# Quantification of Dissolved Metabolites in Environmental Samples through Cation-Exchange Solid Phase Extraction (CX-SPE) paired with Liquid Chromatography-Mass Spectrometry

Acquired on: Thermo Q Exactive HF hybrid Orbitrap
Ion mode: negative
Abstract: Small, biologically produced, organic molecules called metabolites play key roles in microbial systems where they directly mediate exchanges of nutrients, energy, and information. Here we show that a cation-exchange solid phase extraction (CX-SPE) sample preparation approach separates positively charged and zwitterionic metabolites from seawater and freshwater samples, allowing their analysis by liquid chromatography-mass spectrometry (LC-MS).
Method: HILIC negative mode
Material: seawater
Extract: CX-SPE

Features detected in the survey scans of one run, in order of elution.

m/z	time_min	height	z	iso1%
94.997	11.63	5.8e4	-	-
440.861	11.65	3.8e4	-	-
155.046	11.66	3.9e4	-	-
61.996	11.68	2.8e5	-	-
210.079	11.68	8.4e4	-	-
172.071	11.68	3.8e4	-	-
94.963	11.71	5.6e4	-	-
339.201	11.71	4.8e4	-	-
161.045	11.73	1.6e5	-	-
125.899	11.73	6.6e4	-	-
159.011	11.73	4.2e4	-	-
226.109	11.73	3.7e4	-	-
155.036	11.74	4.7e4	-	-
61.017	11.74	4.3e4	-	-
114.935	11.76	1.2e5	-	-
123.901	11.79	1.8e5	-	-
329.125	11.79	5.1e4	-	-
146.045	11.81	1.5e5	-	-
311.902	11.81	4.2e4	-	-
114.935	11.82	1.1e5	-	-
139.937	11.82	4.4e4	-	-
115.029	11.84	4.3e4	-	-
61.010	11.86	4.6e4	-	-
267.073	11.89	5.3e4	-	-
297.154	11.89	3.8e4	-	-
212.131	11.91	5.5e4	-	-
158.035	11.92	4.7e4	-	-
232.084	11.92	4.2e4	-	-
257.116	11.92	4.0e4	-	-
242.105	11.92	3.8e4	-	-
112.040	11.94	5.2e4	-	-
176.083	11.95	6.2e4	-	-
123.067	11.95	4.5e4	-	-
194.940	11.97	1.8e5	-	-
189.041	11.97	5.7e4	-	-
227.325	11.97	5.0e4	-	-
148.062	11.97	4.2e4	-	-
90.009	11.99	2.6e5	-	-
172.062	11.99	1.4e5	-	-
133.040	11.99	1.1e5	1	16
156.056	11.99	8.5e4	-	-
174.067	11.99	8.4e4	-	-
228.089	11.99	7.8e4	-	-
94.004	11.99	7.8e4	-	-
117.020	11.99	6.6e4	-	-
155.036	11.99	4.9e4	-	-
185.046	11.99	4.8e4	-	-
115.014	11.99	4.7e4	-	-
76.987	11.99	4.6e4	-	-
147.056	11.99	4.4e4	-	-
199.062	11.99	4.4e4	-	-
252.101	11.99	4.4e4	-	-
94.997	11.99	4.4e4	-	-
176.057	11.99	4.2e4	-	-
176.046	11.99	4.1e4	-	-
132.020	11.99	4.1e4	-	-
108.032	11.99	4.1e4	-	-
199.074	11.99	4.1e4	-	-
93.045	11.99	4.0e4	-	-
217.073	11.99	3.9e4	-	-
182.047	11.99	3.9e4	-	-
226.074	11.99	3.8e4	-	-
66.009	12.00	2.6e5	-	-
121.040	12.00	1.5e5	-	-
146.035	12.00	1.2e5	-	-
172.051	12.00	4.3e4	-	-
94.040	12.00	4.0e4	-	-
94.740	12.00	3.7e4	-	-
341.110	12.07	1.0e5	-	-
132.029	12.08	2.1e5	-	-
214.082	12.08	1.4e5	-	-
417.977	12.08	4.4e4	-	-
131.082	12.10	3.7e4	-	-
114.935	12.12	1.2e5	-	-
300.905	12.12	7.1e4	-	-
230.105	12.12	4.8e4	-	-
174.088	12.12	4.3e4	-	-
234.933	12.13	8.0e4	-	-
114.004	12.13	7.8e4	-	-
212.133	12.13	5.4e4	-	-
137.024	12.13	4.3e4	-	-
93.045	12.13	3.9e4	-	-
136.936	12.15	6.5e4	-	-
216.922	12.17	6.7e4	-	-
88.039	12.17	4.6e4	-	-
148.062	12.17	4.0e4	-	-
136.991	12.17	3.8e4	-	-
111.970	12.18	2.6e5	-	-
256.915	12.20	5.4e4	-	-
199.018	12.23	7.7e4	-	-
181.014	12.25	1.3e5	-	-
114.935	12.25	9.1e4	-	-
145.983	12.25	5.5e4	-	-
156.951	12.25	4.3e4	-	-
322.887	12.26	9.7e4	-	-
428.851	12.33	6.1e4	-	-
94.963	12.33	5.1e4	-	-
80.011	12.35	2.4e5	-	-
85.028	12.36	1.0e5	-	-
113.023	12.36	6.8e4	-	-
64.000	12.36	6.2e4	-	-
180.926	12.36	6.2e4	-	-
212.016	12.36	5.6e4	-	-
78.958	12.36	5.4e4	-	-
157.012	12.36	5.2e4	-	-
139.975	12.36	4.9e4	-	-
94.924	12.36	4.4e4	-	-
159.030	12.38	7.0e4	-	-
141.000	12.39	1.1e5	-	-
212.131	12.39	6.6e4	-	-
122.024	12.41	5.2e4	-	-
406.869	12.41	4.2e4	-	-
176.057	12.41	4.0e4	-	-
122.035	12.43	3.4e5	-	-
146.055	12.43	7.3e4	-	-
120.019	12.43	6.9e4	-	-
104.024	12.43	6.2e4	-	-
92.927	12.43	5.8e4	-	-
74.961	12.43	5.3e4	-	-
148.062	12.43	5.0e4	-	-
162.030	12.43	4.7e4	-	-
155.046	12.43	4.1e4	-	-
241.085	12.43	3.9e4	-	-
232.084	12.43	3.8e4	-	-
79.029	12.43	3.8e4	-	-
61.001	12.46	2.8e5	-	-
96.019	12.46	5.9e4	-	-
188.094	12.46	3.9e4	-	-
166.014	12.48	1.0e5	-	-
220.976	12.48	1.0e5	-	-
156.052	12.48	7.2e4	-	-
255.101	12.48	4.1e4	-	-
242.997	12.49	4.1e4	-	-
61.996	12.51	2.4e5	-	-
155.036	12.51	4.2e4	-	-
61.017	12.52	1.1e5	-	-
127.896	12.52	3.8e4	-	-
214.081	12.56	2.0e5	-	-
114.935	12.57	1.1e5	-	-
125.899	12.57	9.3e4	-	-
199.062	12.61	4.3e4	-	-
177.040	12.62	7.7e4	-	-
399.155	12.62	4.1e4	-	-
375.132	12.65	2.7e5	-	-
391.124	12.65	1.2e5	-	-
355.154	12.65	8.1e4	-	-
397.114	12.65	7.5e4	-	-
503.079	12.65	6.3e4	-	-
415.142	12.65	4.0e4	-	-
416.146	12.67	2.7e5	-	-
374.129	12.67	4.6e4	-	-
76.003	12.67	4.4e4	-	-
94.963	12.67	4.2e4	-	-
77.053	12.69	2.8e5	-	-
388.124	12.70	4.3e4	-	-
587.061	12.70	3.8e4	-	-
61.002	12.72	2.1e5	-	-
122.035	12.72	1.9e5	-	-
481.097	12.72	9.0e4	-	-
129.019	12.72	5.4e4	-	-
109.941	12.74	5.6e4	-	-
227.329	12.74	4.3e4	-	-
151.062	12.74	4.1e4	-	-
102.027	12.75	1.0e5	-	-
120.037	12.77	1.2e5	-	-
192.998	12.77	8.7e4	-	-
143.026	12.77	4.9e4	-	-
170.009	12.77	4.2e4	-	-
211.074	12.77	4.0e4	-	-
114.935	12.78	9.4e4	-	-
160.062	12.80	9.2e4	-	-
126.030	12.80	4.2e4	-	-
78.973	12.80	4.0e4	-	-
137.046	12.80	3.9e4	-	-
61.996	12.82	2.7e5	-	-
175.024	12.82	9.0e4	-	-
114.935	12.90	8.4e4	-	-
216.922	12.90	3.7e4	-	-
61.027	12.92	6.0e4	-	-
172.062	12.95	1.5e5	-	-
155.036	12.95	7.5e4	-	-
230.105	12.95	7.1e4	-	-
132.020	12.95	6.5e4	-	-
226.074	12.95	4.5e4	-	-
229.084	12.95	4.2e4	-	-
241.085	12.95	3.9e4	-	-
182.009	12.98	9.3e4	-	-
145.014	12.98	7.8e4	-	-
61.017	13.02	1.0e5	-	-
125.899	13.02	5.9e4	-	-
191.019	13.03	4.8e4	-	-
178.934	13.05	3.8e4	-	-
119.946	13.08	7.9e4	-	-
89.013	13.10	1.3e5	-	-
156.056	13.10	8.5e4	-	-
139.051	13.10	8.0e4	-	-
169.052	13.10	6.6e4	-	-
61.027	13.10	6.5e4	-	-
132.039	13.10	3.8e4	-	-
94.040	13.10	3.7e4	-	-
